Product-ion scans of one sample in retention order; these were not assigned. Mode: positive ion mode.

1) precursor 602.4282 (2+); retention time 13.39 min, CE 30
(87.044 30)
(89.060 51)
(101.060 48)
(110.036 16)
(115.075 18)
(117.091 100)
(133.086 34)
(175.133 37)
(177.112 13)
(193.049 14)
(233.174 15)
(780.529 11)
(838.572 16)
(896.616 18)

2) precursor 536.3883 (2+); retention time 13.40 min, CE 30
(87.044 24)
(89.060 23)
(101.059 11)
(115.075 10)
(117.091 100)
(133.086 16)
(175.132 37)
(177.111 7)
(233.175 15)
(706.495 11)
(764.535 18)
(822.576 19)
(823.580 7)
(880.617 11)

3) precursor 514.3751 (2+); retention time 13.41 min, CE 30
(87.044 32)
(89.060 24)
(101.060 8)
(115.075 11)
(117.091 100)
(133.086 17)
(175.133 39)
(233.174 17)
(239.148 7)
(291.216 7)
(662.468 9)
(720.511 16)
(778.551 18)
(836.594 8)

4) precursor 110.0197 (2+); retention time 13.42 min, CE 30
(50.702 26)
(63.074 29)
(68.553 54)
(68.557 100)
(97.421 43)
(97.427 62)
(169.748 27)
(179.703 26)

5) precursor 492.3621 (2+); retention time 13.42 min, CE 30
(87.044 38)
(89.060 30)
(99.081 6)
(101.059 8)
(115.075 12)
(117.091 100)
(133.086 12)
(175.133 38)
(195.123 9)
(233.175 17)
(618.442 6)
(676.482 9)
(734.526 15)
(792.567 8)

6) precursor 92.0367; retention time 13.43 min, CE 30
(52.019 65)
(59.931 54)
(89.002 100)
(90.001 25)

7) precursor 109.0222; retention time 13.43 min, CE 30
(60.381 12)
(68.175 100)
(97.424 70)

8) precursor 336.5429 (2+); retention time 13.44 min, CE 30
(149.023 13)
(162.993 11)
(175.983 25)
(176.001 21)
(184.988 15)
(185.006 12)
(193.049 10)
(197.996 54)
(207.001 14)
(250.009 18)
(272.003 100)
(272.505 28)
(294.017 25)
(323.536 31)

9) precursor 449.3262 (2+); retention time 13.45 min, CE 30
(71.086 10)
(85.101 10)
(87.044 8)
(89.060 44)
(117.091 6)
(119.085 100)
(133.086 23)
(135.080 10)
(177.112 8)
(221.139 6)
(362.222 22)
(362.724 9)
(370.735 8)
(433.177 22)

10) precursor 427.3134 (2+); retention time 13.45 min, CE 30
(71.086 31)
(73.029 12)
(85.028 10)
(85.101 28)
(87.044 10)
(89.060 100)
(133.086 54)
(177.112 17)
(221.138 9)
(324.326 9)
(340.209 71)
(340.711 20)
(348.722 16)
(696.436 12)

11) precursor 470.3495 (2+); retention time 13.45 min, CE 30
(87.044 24)
(89.060 19)
(99.080 6)
(101.059 6)
(115.075 11)
(117.091 100)
(133.086 13)
(175.133 38)
(233.175 20)
(291.216 8)
(632.458 9)
(690.497 16)
(691.502 6)
(748.542 9)

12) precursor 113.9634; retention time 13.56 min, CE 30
(68.160 100)
(73.500 12)
(97.423 43)

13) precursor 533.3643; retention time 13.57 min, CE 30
(59.050 1)
(533.365 100)

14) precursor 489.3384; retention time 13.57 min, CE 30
(489.192 1)
(489.220 1)
(489.339 100)
(489.456 1)
(489.487 1)

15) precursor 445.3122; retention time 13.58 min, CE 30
(445.185 1)
(445.211 1)
(445.313 100)
(445.442 1)

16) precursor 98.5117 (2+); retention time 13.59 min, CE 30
(56.943 29)
(57.935 100)
(58.766 8)
(68.863 28)
(72.937 84)
(79.054 8)
(80.674 8)
(81.070 35)
(87.004 9)
(90.948 33)
(113.963 31)
(116.972 21)
(131.974 19)
(134.683 8)

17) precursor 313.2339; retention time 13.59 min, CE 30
(57.070 1)
(313.234 100)

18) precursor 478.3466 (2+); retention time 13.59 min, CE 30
(71.086 31)
(73.029 21)
(80.055 18)
(85.101 32)
(87.044 23)
(89.060 100)
(100.112 46)
(101.060 33)
(102.068 14)
(133.086 52)
(177.112 22)
(221.138 23)
(391.243 21)
(399.756 16)

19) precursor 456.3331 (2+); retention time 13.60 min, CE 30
(71.086 34)
(73.029 23)
(80.055 16)
(85.101 35)
(87.044 23)
(89.060 100)
(102.067 14)
(133.086 49)
(177.112 26)
(199.125 15)
(221.138 16)
(243.151 14)
(369.230 24)
(377.743 10)

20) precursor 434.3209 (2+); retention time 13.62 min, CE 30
(71.086 40)
(73.029 23)
(80.055 17)
(85.101 43)
(87.044 22)
(89.060 100)
(102.067 14)
(133.086 55)
(177.112 28)
(199.125 14)
(221.138 31)
(347.217 41)
(347.718 14)
(710.452 13)

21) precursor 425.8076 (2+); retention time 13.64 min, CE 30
(71.086 34)
(73.029 16)
(80.055 12)
(85.101 33)
(87.044 24)
(89.060 100)
(90.063 9)
(102.067 13)
(103.039 10)
(133.086 54)
(177.112 24)
(199.124 13)
(221.138 17)
(347.217 13)

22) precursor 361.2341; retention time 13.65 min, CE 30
(249.109 1)
(361.234 100)

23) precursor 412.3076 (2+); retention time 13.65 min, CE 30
(71.086 47)
(73.029 19)
(80.055 20)
(85.101 44)
(87.044 20)
(89.060 100)
(102.067 18)
(133.086 55)
(177.112 27)
(199.125 21)
(221.138 16)
(243.151 20)
(325.204 40)
(666.427 15)

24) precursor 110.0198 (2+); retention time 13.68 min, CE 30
(50.178 58)
(70.360 100)
(98.804 56)
(155.926 59)
(165.278 73)

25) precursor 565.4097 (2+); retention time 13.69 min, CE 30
(87.044 16)
(89.060 30)
(101.060 28)
(115.075 16)
(117.091 100)
(133.086 21)
(175.133 42)
(177.112 8)
(233.175 18)
(283.176 8)
(706.492 8)
(764.531 12)
(822.578 15)
(880.622 16)

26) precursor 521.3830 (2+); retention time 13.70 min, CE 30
(87.044 17)
(89.060 16)
(99.080 6)
(115.075 12)
(117.091 100)
(133.086 9)
(175.133 42)
(233.175 17)
(264.268 16)
(265.272 7)
(676.486 8)
(734.526 15)
(792.566 17)
(850.608 10)

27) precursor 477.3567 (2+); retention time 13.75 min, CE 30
(87.044 14)
(89.060 19)
(99.080 6)
(115.075 9)
(117.091 100)
(133.086 8)
(175.133 46)
(204.154 6)
(233.174 22)
(262.195 5)
(291.217 7)
(646.471 10)
(704.515 12)
(762.558 8)

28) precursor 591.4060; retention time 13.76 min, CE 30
(59.050 1)
(591.407 100)

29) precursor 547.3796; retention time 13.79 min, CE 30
(60.932 1)
(547.380 100)

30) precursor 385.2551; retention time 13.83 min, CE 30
(327.251 1)
(385.255 100)

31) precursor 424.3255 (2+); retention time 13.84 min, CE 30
(59.050 31)
(71.086 96)
(85.101 100)
(87.044 26)
(89.060 14)
(99.117 18)
(103.039 56)
(141.164 30)
(163.096 42)
(191.091 25)
(209.102 57)
(267.143 51)
(407.300 47)
(424.325 15)

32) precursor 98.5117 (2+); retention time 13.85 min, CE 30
(51.100 7)
(55.935 9)
(56.943 27)
(57.935 100)
(68.334 63)
(72.937 81)
(79.054 11)
(81.070 31)
(90.947 29)
(108.958 12)
(113.963 21)
(116.972 26)

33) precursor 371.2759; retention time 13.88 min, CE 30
(371.179 1)
(371.199 1)
(371.276 100)
(371.375 1)

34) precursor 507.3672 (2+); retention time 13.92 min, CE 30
(71.086 50)
(73.029 19)
(80.055 12)
(85.101 64)
(87.044 33)
(89.060 100)
(102.067 15)
(117.091 9)
(124.081 9)
(133.086 62)
(141.164 10)
(177.112 21)
(428.778 9)
(798.505 27)

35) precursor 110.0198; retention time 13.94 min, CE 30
(61.361 88)
(64.072 77)
(67.499 80)
(67.603 82)
(84.019 100)
(90.765 100)
(93.624 88)
(95.795 86)
(97.163 86)
(98.415 82)
(98.423 77)

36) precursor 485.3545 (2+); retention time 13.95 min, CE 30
(71.086 55)
(73.029 22)
(80.055 12)
(85.101 66)
(87.044 29)
(89.060 100)
(102.067 14)
(133.086 61)
(141.163 10)
(177.112 22)
(228.146 9)
(369.230 12)
(398.250 13)
(754.478 26)

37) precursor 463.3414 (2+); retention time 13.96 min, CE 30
(71.086 65)
(73.029 22)
(80.055 15)
(85.101 75)
(87.044 23)
(89.060 100)
(102.067 17)
(124.080 11)
(133.086 61)
(177.112 23)
(221.138 11)
(347.216 17)
(376.237 16)
(710.452 24)

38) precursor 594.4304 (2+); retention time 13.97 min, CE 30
(87.044 16)
(89.060 27)
(99.080 10)
(101.060 13)
(115.075 19)
(117.091 100)
(133.086 19)
(175.132 44)
(177.112 8)
(233.175 20)
(764.535 11)
(822.578 15)
(880.615 19)
(938.658 12)

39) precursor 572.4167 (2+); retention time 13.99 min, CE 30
(87.044 18)
(89.060 29)
(101.059 13)
(115.075 18)
(117.091 100)
(133.086 23)
(175.133 37)
(233.175 17)
(291.216 6)
(313.272 6)
(720.506 7)
(778.553 11)
(836.593 15)
(894.637 11)

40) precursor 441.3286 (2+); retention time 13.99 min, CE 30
(71.086 66)
(73.029 20)
(80.055 15)
(85.101 69)
(87.044 22)
(89.060 100)
(102.067 16)
(124.080 10)
(133.086 57)
(177.112 24)
(228.146 14)
(325.204 16)
(354.224 25)
(666.426 22)

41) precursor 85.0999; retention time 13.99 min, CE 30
(67.017 89)
(69.070 100)

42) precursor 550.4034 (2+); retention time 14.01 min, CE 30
(87.044 11)
(89.060 19)
(99.080 9)
(101.060 9)
(115.075 16)
(117.091 100)
(133.086 10)
(175.133 43)
(233.175 21)
(291.216 7)
(734.523 11)
(792.567 16)
(850.608 14)
(908.653 8)

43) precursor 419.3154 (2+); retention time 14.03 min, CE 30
(59.050 18)
(71.086 69)
(73.029 20)
(80.055 15)
(85.101 71)
(87.044 23)
(89.060 100)
(102.067 14)
(133.086 61)
(177.112 26)
(221.138 13)
(303.190 16)
(332.211 29)
(622.400 18)

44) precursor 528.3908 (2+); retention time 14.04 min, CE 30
(87.044 14)
(89.060 22)
(99.080 9)
(101.059 7)
(115.075 19)
(117.091 100)
(133.086 18)
(175.133 47)
(233.175 27)
(291.216 9)
(690.499 9)
(748.539 13)
(806.583 14)
(864.622 7)

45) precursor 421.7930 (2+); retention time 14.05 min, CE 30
(59.050 23)
(71.086 97)
(85.101 100)
(89.060 35)
(97.425 13)
(99.117 11)
(103.039 22)
(103.075 9)
(133.086 19)
(141.163 17)
(343.202 12)
(627.356 70)
(628.357 15)
(685.399 22)

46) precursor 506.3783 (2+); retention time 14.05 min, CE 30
(87.044 11)
(89.060 16)
(99.080 8)
(101.060 6)
(115.075 16)
(117.091 100)
(175.133 48)
(204.154 7)
(233.175 25)
(291.216 9)
(646.474 7)
(704.516 13)
(762.557 13)
(820.598 9)

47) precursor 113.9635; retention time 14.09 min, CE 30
(67.574 24)
(68.360 87)
(68.364 69)
(86.457 23)
(87.967 23)
(88.966 24)
(97.424 100)
(109.386 22)
(110.225 24)

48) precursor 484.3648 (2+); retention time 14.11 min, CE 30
(71.086 11)
(85.101 12)
(87.044 13)
(89.060 19)
(99.080 9)
(101.060 10)
(115.075 13)
(117.091 100)
(118.094 7)
(133.086 16)
(175.133 53)
(233.174 31)
(291.217 12)
(467.345 11)

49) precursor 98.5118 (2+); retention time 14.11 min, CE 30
(55.935 20)
(56.943 33)
(57.935 100)
(65.110 12)
(67.195 11)
(70.364 12)
(72.937 81)
(81.070 52)
(90.947 24)
(95.959 13)
(113.964 19)
(116.971 15)
(131.974 15)
(173.223 11)

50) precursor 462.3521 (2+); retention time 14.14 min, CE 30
(71.086 14)
(85.101 14)
(87.044 19)
(89.060 21)
(99.080 9)
(108.085 8)
(115.075 15)
(117.091 100)
(133.086 13)
(175.132 50)
(204.154 8)
(233.174 25)
(291.216 9)
(445.326 10)

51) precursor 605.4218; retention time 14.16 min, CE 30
(59.050 1)
(605.422 100)

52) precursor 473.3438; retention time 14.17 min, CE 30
(473.203 1)
(473.344 100)
(473.457 1)
(473.484 1)

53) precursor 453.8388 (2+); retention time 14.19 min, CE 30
(71.086 40)
(85.101 42)
(87.044 37)
(89.060 54)
(99.080 13)
(108.086 20)
(115.075 22)
(117.091 100)
(133.086 37)
(175.133 59)
(233.174 32)
(239.149 17)
(297.190 16)
(437.347 39)

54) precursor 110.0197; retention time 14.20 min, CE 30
(78.203 96)
(78.933 82)
(78.937 85)
(87.696 100)
(96.375 81)

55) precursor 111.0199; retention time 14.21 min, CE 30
(54.621 19)
(62.764 16)
(68.451 100)
(73.194 18)
(74.902 17)
(97.423 65)
(97.429 17)
(107.725 16)

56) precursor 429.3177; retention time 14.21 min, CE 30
(165.091 1)
(429.318 100)

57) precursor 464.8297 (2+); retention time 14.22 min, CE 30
(81.031 50)
(117.091 100)
(157.103 19)
(175.133 41)
(186.123 54)
(215.145 24)
(233.174 24)
(389.251 24)
(447.290 20)
(563.374 21)
(621.417 46)
(679.459 58)
(680.464 16)
(737.500 40)

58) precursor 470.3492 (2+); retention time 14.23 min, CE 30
(71.085 64)
(72.088 19)
(85.100 73)
(86.103 22)
(89.058 80)
(90.062 18)
(103.074 11)
(133.086 27)
(141.164 11)
(177.112 22)
(178.115 12)
(254.168 10)
(313.212 15)
(453.369 100)

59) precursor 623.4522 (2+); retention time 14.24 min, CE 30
(87.044 18)
(89.060 25)
(101.060 14)
(115.075 22)
(117.091 100)
(133.086 21)
(175.133 44)
(233.175 22)
(291.216 8)
(764.535 9)
(822.577 14)
(880.618 13)
(938.658 17)
(996.702 14)

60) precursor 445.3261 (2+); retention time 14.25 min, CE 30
(79.065 9)
(87.044 100)
(97.425 9)
(99.080 26)
(101.096 10)
(108.086 74)
(115.075 28)
(117.091 74)
(137.106 17)
(157.122 12)
(165.091 22)
(166.127 11)
(175.133 47)
(233.174 17)

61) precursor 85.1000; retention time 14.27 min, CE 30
(68.375 100)
(68.379 55)

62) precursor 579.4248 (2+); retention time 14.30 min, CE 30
(87.044 14)
(89.060 15)
(101.059 13)
(115.075 21)
(117.091 100)
(133.086 9)
(175.133 51)
(195.123 7)
(233.175 28)
(291.217 7)
(734.521 8)
(792.565 11)
(850.608 18)
(908.650 15)

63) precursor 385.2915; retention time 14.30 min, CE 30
(385.188 1)
(385.292 100)
(385.395 1)

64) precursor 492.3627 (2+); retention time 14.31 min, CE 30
(71.086 72)
(73.029 11)
(85.101 89)
(87.044 33)
(89.060 100)
(99.117 10)
(101.060 13)
(117.091 19)
(133.086 58)
(141.164 15)
(177.112 17)
(693.424 10)
(710.453 35)
(768.496 19)

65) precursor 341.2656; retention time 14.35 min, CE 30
(341.266 100)
(341.353 1)

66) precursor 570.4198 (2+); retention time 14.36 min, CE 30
(85.101 74)
(87.044 18)
(89.060 82)
(117.054 10)
(117.091 35)
(133.086 54)
(141.164 19)
(175.133 14)
(177.112 14)
(221.138 12)
(273.242 22)
(379.305 11)
(553.430 43)
(570.416 100)

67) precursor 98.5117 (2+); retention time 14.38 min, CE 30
(56.943 28)
(57.935 100)
(59.480 10)
(68.405 28)
(68.409 57)
(72.937 61)
(81.070 35)
(90.947 26)
(113.963 27)
(116.972 16)

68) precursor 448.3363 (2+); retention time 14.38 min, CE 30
(71.086 82)
(73.029 9)
(85.101 89)
(87.044 28)
(89.060 100)
(99.117 10)
(117.091 16)
(133.086 60)
(141.164 13)
(177.112 20)
(605.373 17)
(622.400 34)
(623.402 9)
(680.442 17)

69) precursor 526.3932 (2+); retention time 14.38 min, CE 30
(73.029 51)
(85.101 72)
(89.060 55)
(99.117 9)
(117.091 12)
(133.086 31)
(141.163 11)
(177.112 10)
(205.107 11)
(283.175 22)
(311.169 12)
(341.305 14)
(509.408 10)
(526.393 100)

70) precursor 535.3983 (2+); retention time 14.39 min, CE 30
(87.044 21)
(89.060 18)
(99.080 13)
(101.059 25)
(101.096 9)
(115.075 30)
(117.091 100)
(157.122 7)
(175.133 52)
(233.175 30)
(291.216 11)
(704.509 7)
(762.555 9)
(820.598 10)

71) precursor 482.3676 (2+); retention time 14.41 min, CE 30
(71.086 73)
(73.029 59)
(85.101 93)
(89.060 47)
(99.117 13)
(117.091 10)
(133.086 39)
(141.164 20)
(239.149 37)
(267.144 15)
(297.191 14)
(325.185 13)
(437.347 16)
(482.368 100)

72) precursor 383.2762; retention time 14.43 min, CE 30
(67.055 1)
(81.070 1)
(83.085 1)
(86.097 1)
(95.085 1)
(316.299 1)
(336.169 1)
(349.320 1)
(383.276 100)

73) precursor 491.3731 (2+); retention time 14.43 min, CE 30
(68.174 9)
(87.044 20)
(99.080 12)
(101.059 8)
(101.096 6)
(108.086 10)
(115.075 19)
(117.091 100)
(175.133 52)
(204.154 8)
(233.175 31)
(291.216 12)
(349.259 7)
(474.349 6)

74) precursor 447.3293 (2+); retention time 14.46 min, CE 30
(68.220 29)
(71.086 61)
(85.101 54)
(87.044 49)
(89.060 49)
(97.425 20)
(101.060 100)
(115.075 15)
(117.091 24)
(133.086 28)
(145.085 9)
(620.388 32)
(621.386 11)
(678.426 12)

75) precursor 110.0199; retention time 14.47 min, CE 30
(55.837 90)
(97.425 100)

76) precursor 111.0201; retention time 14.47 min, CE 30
(69.380 79)
(90.541 73)
(97.425 100)
(109.313 75)

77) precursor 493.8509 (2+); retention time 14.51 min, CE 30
(81.031 41)
(115.075 21)
(117.091 100)
(175.133 39)
(186.124 48)
(215.144 25)
(233.175 21)
(244.165 20)
(389.249 22)
(621.415 30)
(679.460 56)
(737.501 61)
(738.507 21)
(795.542 40)

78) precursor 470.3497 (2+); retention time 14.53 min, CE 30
(68.257 19)
(71.086 70)
(85.101 68)
(87.044 18)
(89.060 100)
(97.425 10)
(117.091 26)
(133.086 58)
(141.164 9)
(177.112 13)
(591.359 18)
(608.385 18)
(666.427 19)
(724.470 10)

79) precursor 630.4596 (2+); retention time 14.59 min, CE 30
(87.044 22)
(89.060 24)
(100.112 14)
(101.060 25)
(115.075 29)
(117.091 100)
(133.086 21)
(175.133 52)
(233.175 30)
(630.467 12)
(836.590 11)
(894.635 16)
(952.673 15)
(1010.717 11)

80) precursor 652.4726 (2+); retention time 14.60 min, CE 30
(97.065 12)
(97.424 11)
(99.080 15)
(101.059 22)
(110.036 15)
(115.075 47)
(117.091 100)
(133.086 35)
(175.133 54)
(177.112 11)
(233.175 26)
(237.076 14)
(652.470 12)
(938.667 12)

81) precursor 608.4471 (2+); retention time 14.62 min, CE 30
(87.044 17)
(89.060 23)
(99.080 10)
(101.060 27)
(115.075 26)
(117.091 100)
(133.086 16)
(157.122 8)
(175.133 50)
(233.174 27)
(291.216 10)
(850.605 12)
(908.649 17)
(966.694 11)

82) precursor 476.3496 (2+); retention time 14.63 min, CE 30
(71.086 11)
(85.101 11)
(87.044 100)
(89.060 13)
(99.080 10)
(101.096 6)
(115.075 16)
(117.091 73)
(133.086 8)
(175.133 36)
(233.174 23)
(291.217 8)
(702.497 7)
(760.538 6)

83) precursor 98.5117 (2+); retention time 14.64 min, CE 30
(50.617 23)
(57.558 24)
(57.935 100)
(62.370 26)
(63.419 24)
(63.942 25)
(68.551 99)
(68.555 56)
(72.938 76)
(81.070 49)
(95.633 27)
(173.717 34)

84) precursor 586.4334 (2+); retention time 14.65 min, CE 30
(87.044 22)
(89.060 20)
(99.080 8)
(101.060 23)
(115.075 23)
(117.091 100)
(133.086 15)
(157.123 7)
(175.133 48)
(233.175 29)
(291.217 9)
(806.585 12)
(864.625 14)
(922.660 10)

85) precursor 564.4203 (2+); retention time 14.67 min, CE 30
(87.044 20)
(89.060 16)
(99.080 8)
(100.112 7)
(101.060 23)
(115.075 23)
(117.091 100)
(157.122 9)
(175.133 47)
(233.175 28)
(291.216 9)
(762.551 8)
(820.600 11)
(878.642 7)

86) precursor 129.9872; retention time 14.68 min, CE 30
(55.319 80)
(68.143 75)
(69.095 82)
(70.002 74)
(70.006 100)
(77.367 74)
(83.719 78)
(93.608 79)
(125.771 82)

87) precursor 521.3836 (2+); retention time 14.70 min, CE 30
(73.029 10)
(85.101 63)
(87.044 27)
(89.060 100)
(97.422 16)
(101.060 20)
(115.075 17)
(117.091 52)
(131.071 10)
(133.086 53)
(141.164 12)
(175.133 21)
(710.452 24)
(768.492 21)

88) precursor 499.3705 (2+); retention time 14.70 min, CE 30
(71.086 65)
(73.029 9)
(85.101 79)
(87.044 31)
(89.060 100)
(99.116 9)
(117.091 25)
(133.086 46)
(141.164 14)
(177.112 16)
(649.403 11)
(666.427 23)
(724.469 24)
(782.508 11)

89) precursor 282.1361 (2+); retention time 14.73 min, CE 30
(222.115 20)
(222.618 15)
(229.123 10)
(231.120 14)
(241.123 64)
(241.624 23)
(242.130 18)
(243.120 22)
(243.622 9)
(252.125 100)
(252.627 35)
(264.125 20)
(264.627 9)
(282.136 9)

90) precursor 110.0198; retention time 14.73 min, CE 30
(53.806 99)
(71.043 100)
(106.166 100)

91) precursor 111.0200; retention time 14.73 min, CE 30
(69.937 100)
(80.151 44)
(94.287 46)
(97.425 63)
(108.641 68)

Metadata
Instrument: Thermo Scientific Q Exactive Plus
MassIVE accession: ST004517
